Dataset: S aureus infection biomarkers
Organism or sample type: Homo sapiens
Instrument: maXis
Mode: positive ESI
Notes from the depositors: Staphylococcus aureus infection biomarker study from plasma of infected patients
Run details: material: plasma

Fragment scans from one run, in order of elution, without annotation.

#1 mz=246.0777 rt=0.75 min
dominant [above 30% of base peak]: 152.0698. intermediate [5-30%]: 87.0299	98.9770	120.0817	121.0884	136.0763	138.0855	139.0601	153.0536	153.0703	167.0874	168.0639	246.0769. minor [below 5%]: 105.0696	137.0835.

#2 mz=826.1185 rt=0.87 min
dominant [above 30% of base peak]: 188.0704	622.0288. intermediate [5-30%]: 205.0957	623.0336. minor [below 5%]: 146.0587	189.0727	540.0070	624.0266.

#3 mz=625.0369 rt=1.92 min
dominant [above 30% of base peak]: 622.0293	623.0314. intermediate [5-30%]: 477.9875	540.0040	558.0167. minor [below 5%]: 331.9545	393.9694	413.9745	415.9712	455.9855	475.9941	541.0100.

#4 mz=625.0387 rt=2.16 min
dominant [above 30% of base peak]: 622.0286	623.0316. intermediate [5-30%]: 477.9847	540.0038. minor [below 5%]: 351.9572	393.9698	413.9771	415.9704	455.9854	475.9927	541.0047	558.0179.

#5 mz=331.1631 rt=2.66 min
dominant [above 30% of base peak]: 224.1063	239.0950	239.1158	254.1178. intermediate [5-30%]: 136.0739	170.0978	183.1038	194.0982	196.1112	198.1115	208.1150	211.0916	211.1142	212.1074	212.1300	213.0992	222.0884	226.1207	227.1193	236.1082	240.1031	241.1059	253.1250	255.1125	256.1179	271.1398	282.1161	299.1384.

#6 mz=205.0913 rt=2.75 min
dominant [above 30% of base peak]: 137.0111	145.0157	163.0252	181.0376	189.0429. intermediate [5-30%]: 84.9606	98.9754	100.9869	118.0344	118.9998	124.9918	125.9953	134.9959	139.0505	141.0023	142.9977	155.0258	161.0103	161.0647	164.0275	167.0186	168.8629	183.0759	187.0249.

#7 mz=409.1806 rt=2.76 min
dominant [above 30% of base peak]: 349.1816	407.1882. intermediate [5-30%]: 350.1871. minor [below 5%]: 351.1860.

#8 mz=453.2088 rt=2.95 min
dominant [above 30% of base peak]: 393.2083	451.2146. intermediate [5-30%]: 394.2112. minor [below 5%]: 395.2155.

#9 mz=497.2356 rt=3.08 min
dominant [above 30% of base peak]: 495.2405. intermediate [5-30%]: 437.2362	438.2366	497.2387. minor [below 5%]: 393.2131	495.1455.

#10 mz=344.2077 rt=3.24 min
dominant [above 30% of base peak]: 198.0580. intermediate [5-30%]: 123.0660	136.0765	149.0702	152.0696	199.0612	298.1145	313.1434. minor [below 5%]: 95.0872	106.0690	121.0862	134.0473	137.0926	138.0927	139.0750	148.0783	166.0314	166.0778	167.0447	167.0945	180.0292	181.0441	182.0268	279.1049	314.1507.

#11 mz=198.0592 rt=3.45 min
dominant [above 30% of base peak]: 133.0370	165.0212	166.0288	180.0464	181.0520. intermediate [5-30%]: 105.0459	121.0377	121.0889	125.0167	136.0191	137.0267	138.0314	148.0636	149.0321	150.0921	152.0215	163.0529	164.0159	164.0526	176.9813	179.0217	181.0062	182.0404. minor [below 5%]: 48.0468.

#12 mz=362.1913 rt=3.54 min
dominant [above 30% of base peak]: 89.0610	108.0730	167.0609	183.0710	184.1131	192.0660	198.0851	207.0519	225.0667	225.1644	255.1141	259.1318	261.1100	266.0922	267.1707	271.1421	278.0975.

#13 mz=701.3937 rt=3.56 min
dominant [above 30% of base peak]: 701.3937. intermediate [5-30%]: 644.0237. minor [below 5%]: 180.1036	196.0501	358.1301.

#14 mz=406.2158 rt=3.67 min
dominant [above 30% of base peak]: 87.0500	110.0702	133.0860	155.1162	188.9569	195.0606	207.0519	229.0759	233.0698	251.0839	253.0862	262.1231	271.1204	277.0966	279.0991	285.9495	331.9500	339.2229	347.1378	403.7134.

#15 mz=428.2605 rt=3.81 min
dominant [above 30% of base peak]: 194.1160. intermediate [5-30%]: 122.0572	194.0910	195.1194	313.1522	314.1547	315.1733	385.0468. minor [below 5%]: 116.0764	133.0831	134.0926	152.1065	162.0837	193.1117	207.0470	298.1322	313.1162	315.1390	387.2143.

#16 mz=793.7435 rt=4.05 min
dominant [above 30% of base peak]: 213.0861	284.1223	339.2022. intermediate [5-30%]: 141.1067	169.1021	169.1312	183.1493	185.0569	185.0938	211.1433	214.0875	228.1684	230.1111	231.0565	238.1162	239.1205	256.1264	285.1283	289.1633	298.1775	328.1181	399.1497	443.1350	444.1373	514.1773	763.9324	764.4251	764.9293.

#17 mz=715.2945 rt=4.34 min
dominant [above 30% of base peak]: 337.1144	338.1193	369.1389. intermediate [5-30%]: 370.1465. minor [below 5%]: 112.0837	120.0841	136.0781	199.0633	327.1338	337.0529	367.1168	369.2887	412.1831	499.1959	616.3561.

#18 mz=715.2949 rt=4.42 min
dominant [above 30% of base peak]: 337.1143	369.1382. intermediate [5-30%]: 338.1163	370.1434. minor [below 5%]: 339.1188.

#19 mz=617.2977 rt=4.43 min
dominant [above 30% of base peak]: 299.1445	462.2155	476.2212	477.2298	478.2430	496.2141	540.0053	558.0209. intermediate [5-30%]: 219.1104	271.1252	284.1060	285.1295	297.1228	298.1247	301.1329	301.1591	371.1547	445.1974	456.0181	463.2070	464.1729	464.2131	475.9754	477.9853	479.2495	510.1386.

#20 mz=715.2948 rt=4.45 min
dominant [above 30% of base peak]: 337.1153	369.1427. intermediate [5-30%]: 338.1231	370.1415. minor [below 5%]: 339.1248	554.2493.

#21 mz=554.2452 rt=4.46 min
dominant [above 30% of base peak]: 554.2483. intermediate [5-30%]: 536.2331. minor [below 5%]: 148.0036	205.0221	337.2550	356.9529	375.1705	395.2520	500.2177	502.2603	518.2267	519.2289	537.2445	538.2232.

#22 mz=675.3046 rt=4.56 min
dominant [above 30% of base peak]: 192.1008	264.0867. intermediate [5-30%]: 166.0869	193.1046	204.1000	220.0950	265.0881	266.1022	299.1376	301.1523	313.1509	315.1699	325.1514	341.1462	343.1685	357.1761	367.1643	385.1668	387.1556	429.1685	430.1680	490.2357	552.2358	661.2534. minor [below 5%]: 194.1065	358.1811	369.1479	464.2100.

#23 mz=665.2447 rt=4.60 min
dominant [above 30% of base peak]: 188.0722	233.0908	315.0972	315.1336. intermediate [5-30%]: 187.0867	194.1156	205.0955	215.0833	232.0816	234.0941	241.0959	269.0950	287.1411	291.0939	299.1379	313.1502	316.1039	316.1411	317.1151	322.1243	333.1030	340.1322	443.1503	529.2121	622.0297. minor [below 5%]: 162.0548	190.0844	425.1314.

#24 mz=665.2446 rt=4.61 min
dominant [above 30% of base peak]: 188.0700	233.0924	315.0948	315.1346. intermediate [5-30%]: 148.0730	162.0609	187.0869	190.0847	194.1194	205.0963	215.0792	231.0759	232.0853	269.0870	291.1003	316.1004	316.1354	317.1244	322.1294	333.1035	340.1385	425.1414	443.1413	528.1993	529.2008	587.2061	622.0327. minor [below 5%]: 189.1023.

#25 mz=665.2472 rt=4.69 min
dominant [above 30% of base peak]: 315.0971	315.1338. intermediate [5-30%]: 161.0727	172.0774	187.0900	188.0729	190.0881	205.0954	206.1054	229.0997	231.1063	232.0815	233.0918	242.1110	273.1228	287.1421	291.0965	299.1349	316.1321	333.1038	341.1120	394.1363	425.1240	443.1451	444.1515	511.1909	528.2032	529.2080.

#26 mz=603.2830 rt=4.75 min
dominant [above 30% of base peak]: 148.0764	166.0864	180.1018	271.1423	301.1572. intermediate [5-30%]: 122.0595	136.0772	138.0943	167.0923	174.0953	181.1077	243.1055	255.1122	272.1470	285.1285	286.1335	289.1575	297.1246	299.1414	300.1399	301.1165	302.1583	303.1197	340.1382	357.1332	480.2128	483.2018	583.2585.

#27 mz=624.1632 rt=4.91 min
dominant [above 30% of base peak]: 622.0294. intermediate [5-30%]: 477.9905	540.0072. minor [below 5%]: 393.9701	413.9780	448.1315	455.9891	475.9935	541.0106	558.0178.

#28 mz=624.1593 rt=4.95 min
dominant [above 30% of base peak]: 622.0287. intermediate [5-30%]: 448.1310	477.9895	540.0067. minor [below 5%]: 331.9536	344.0485	362.0597	393.9711	413.9747	415.9737	430.1204	449.1338	450.1295	455.9890	475.9919	541.0115	558.0176.

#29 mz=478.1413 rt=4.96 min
dominant [above 30% of base peak]: 344.0476	362.0580	464.1269. intermediate [5-30%]: 143.0057	345.0505	346.0458	363.0610	364.0551	446.1160	447.1195	448.1147	465.1308	466.1249	478.1424. minor [below 5%]: 347.0483	365.0594	376.0739	467.1270.

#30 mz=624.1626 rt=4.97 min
dominant [above 30% of base peak]: 622.0285. intermediate [5-30%]: 448.1305	477.9888	540.0054	558.0152. minor [below 5%]: 331.9541	344.0486	362.0584	393.9705	413.9793	455.9879	475.9921.

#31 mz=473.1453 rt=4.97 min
dominant [above 30% of base peak]: 409.1725	473.1434. intermediate [5-30%]: 135.0811	153.0080	205.0228	266.9770	344.0466	362.0663	410.1815	417.0833	418.0921.

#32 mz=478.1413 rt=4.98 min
dominant [above 30% of base peak]: 344.0501	362.0632	464.1381. intermediate [5-30%]: 143.0062	345.0540	346.0468	363.0656	364.0604	446.1240	447.1283	448.1226	465.1411	466.1311. minor [below 5%]: 365.0611	467.1441.

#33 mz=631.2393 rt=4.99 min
dominant [above 30% of base peak]: 299.1364	345.1451	346.1478. intermediate [5-30%]: 227.0776	241.0955	245.0916	255.1136	269.0926	284.1188	300.1407	301.1201	317.1093	317.1478	327.1364	381.3132. minor [below 5%]: 164.0693	180.0997	213.1024	287.1338	288.1058	299.1006	311.1105	315.1306	326.1324	343.1332	345.0612	382.3115	399.3308.

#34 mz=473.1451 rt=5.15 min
dominant [above 30% of base peak]: 409.1762	473.1518. intermediate [5-30%]: 410.1830. minor [below 5%]: 164.9113	349.1116	409.0442	411.1862.

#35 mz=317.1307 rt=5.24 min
dominant [above 30% of base peak]: 225.1017	299.1371. intermediate [5-30%]: 161.0750	163.0859	172.0754	180.1020	187.0874	188.0948	191.0826	197.1024	198.1132	206.1059	211.0864	211.1241	212.0967	212.1279	224.0929	226.1065	227.1169	239.1165	240.1227	253.1305	257.1273	271.1048	271.1429	284.1161	300.1415	301.1471.

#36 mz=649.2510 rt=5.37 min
dominant [above 30% of base peak]: 299.1388. intermediate [5-30%]: 148.0771	190.0804	271.1042	283.1051	299.1035	300.1424	301.1180	326.1251	327.1345	441.1618	443.1892	445.1981. minor [below 5%]: 159.0923	172.0741	177.1018	188.0693	189.1022	233.0934	255.1087	315.0858	315.1319	315.1672	328.1356	341.1127	413.1737	427.1838	649.2581.

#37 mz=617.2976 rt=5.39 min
dominant [above 30% of base peak]: 194.1168. intermediate [5-30%]: 122.0603	152.1023	180.1020	195.1210	255.1108	269.1212	285.1223	286.1247	287.1335	299.1398	301.1189	313.1498	315.1674	316.1720	367.3155	443.3295	558.0132. minor [below 5%]: 196.1245	271.1062	283.1087	288.1455	302.1176	314.1510	384.3224	476.0054	494.2252	540.0020.

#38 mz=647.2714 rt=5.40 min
dominant [above 30% of base peak]: 299.1399. intermediate [5-30%]: 148.0777	188.0698	190.0837	294.1291	300.1428	301.1194	313.1570	315.0995	327.1349	413.1725	441.1621	443.1777. minor [below 5%]: 129.1005	205.0993	207.1119	227.0824	241.0930	255.1094	271.1034	271.1460	283.1360	317.1148	349.1366	359.1592	369.1446	411.1598	613.2782.

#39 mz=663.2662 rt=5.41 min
dominant [above 30% of base peak]: 299.1363. intermediate [5-30%]: 120.0772	129.1026	188.0698	210.0941	255.1117	270.1145	283.1061	291.1007	300.1388	301.1185	302.1205	313.1531	315.0958	315.1353	329.1173	413.1676	441.1658	459.1858	513.2123. minor [below 5%]: 162.0582	187.0898	232.0802	256.0930	269.0926	314.1562	399.1576	622.0410.

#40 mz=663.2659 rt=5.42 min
dominant [above 30% of base peak]: 299.1380	313.1517. intermediate [5-30%]: 129.1018	172.0744	184.0729	187.0877	188.0704	231.1079	232.0889	233.0910	241.0954	255.1120	256.1162	269.0908	283.1065	284.1127	285.1217	291.0970	300.1407	301.1184	314.1528	315.0958	315.1321	316.1400	329.1130	441.1677	459.1775	513.2151.

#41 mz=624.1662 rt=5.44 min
dominant [above 30% of base peak]: 622.0295. intermediate [5-30%]: 477.9897	540.0066	558.0165. minor [below 5%]: 331.9536	351.9600	393.9696	413.9753	455.9847	475.9929	541.0053.

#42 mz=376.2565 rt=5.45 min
dominant [above 30% of base peak]: 292.2000	302.1866	376.2614. intermediate [5-30%]: 208.1425	209.1281	218.1286	262.2570	275.1743	293.1896	303.1935	358.2448. minor [below 5%]: 125.0713	126.0566	167.0182	191.1238	209.0932	210.1279	219.1174	247.9318	267.9415	276.1790	294.1955	302.1194	314.1665.

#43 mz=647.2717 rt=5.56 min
dominant [above 30% of base peak]: 299.1382. intermediate [5-30%]: 190.0867	205.0963	255.1102	300.1424	301.1148	313.1536	327.1321	441.1659	442.1697	443.1794	647.2727. minor [below 5%]: 207.1119	229.0963	271.1074	271.1464	273.1226	283.1082	285.1219	286.1309	315.1332	317.1144	326.1260	328.1364	329.1492	331.1285	413.1685	444.1863.

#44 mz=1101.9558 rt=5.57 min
dominant [above 30% of base peak]: 120.0807	248.1229	416.2121. intermediate [5-30%]: 84.0449	129.1027	130.0510	136.0725	137.0776	147.0767	173.1265	216.0985	230.1115	242.1454	249.1339	262.1150	270.1419	299.1391	311.1312	359.1772	379.1620	398.1791	412.2157	417.2184	418.2142	422.2009	440.2149	647.2711	702.3453.

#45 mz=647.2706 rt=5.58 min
dominant [above 30% of base peak]: 299.1382. intermediate [5-30%]: 190.0853	205.0974	255.1118	300.1417	301.1186	327.1328	441.1660	443.1806	647.2729. minor [below 5%]: 115.0380	207.1118	229.0972	271.1093	271.1427	273.1223	283.1084	285.1223	286.1294	326.1260	328.1357	329.1482	331.1282	383.1587	413.1700	442.1696	444.1840	515.2288.

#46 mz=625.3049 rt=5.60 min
dominant [above 30% of base peak]: 622.0292. intermediate [5-30%]: 477.9904	540.0053	623.0336. minor [below 5%]: 202.0836	289.9444	311.1327	323.1365	325.1521	331.9534	393.9694	413.9777	415.9689	455.9890	475.9908	541.0087	558.0179.

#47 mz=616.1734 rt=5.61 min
dominant [above 30% of base peak]: 557.1600	616.1767. intermediate [5-30%]: 313.1520	555.1746	558.1638	614.1797. minor [below 5%]: 130.1068	194.1158	217.0226	227.1141	299.1396	300.1436	478.2022	491.2446	498.1414	540.0073.

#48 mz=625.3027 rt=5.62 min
dominant [above 30% of base peak]: 622.0281	623.0306. intermediate [5-30%]: 475.9921	477.9865	540.0055	558.0171. minor [below 5%]: 331.9521	393.9734	413.9762	415.9763	455.9836	541.0067	621.8855.

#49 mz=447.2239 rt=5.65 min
dominant [above 30% of base peak]: 175.0156	331.1286. intermediate [5-30%]: 193.0202	231.0767	275.0688	332.1322	387.1920	409.1732. minor [below 5%]: 119.0854	133.0999	147.1148	174.1298	176.0171	227.0485	253.1333.

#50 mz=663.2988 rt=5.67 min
dominant [above 30% of base peak]: 299.1400	313.1560	457.1952. intermediate [5-30%]: 190.0847	207.1127	233.0922	300.1463	301.1237	301.1552	314.1605	331.1255	343.1647	383.1591	409.1741	425.1749	426.1751	439.1888	458.2011. minor [below 5%]: 120.0794	213.0929	225.0752	255.1123	295.0999	315.0976	327.1266	333.1413	347.1326	459.2068.

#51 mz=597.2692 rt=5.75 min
dominant [above 30% of base peak]: 297.1229	311.1387	597.2714. intermediate [5-30%]: 194.1147	279.1143	298.1265	299.1372	312.1418	313.1520	465.2230. minor [below 5%]: 227.1179	237.1028	241.1391	251.1169	271.1102	284.1176	285.1190	314.1623	315.1738	402.1792	450.2027	478.2308	509.2200	523.2363	524.2350	537.2518	579.2672	580.2513.
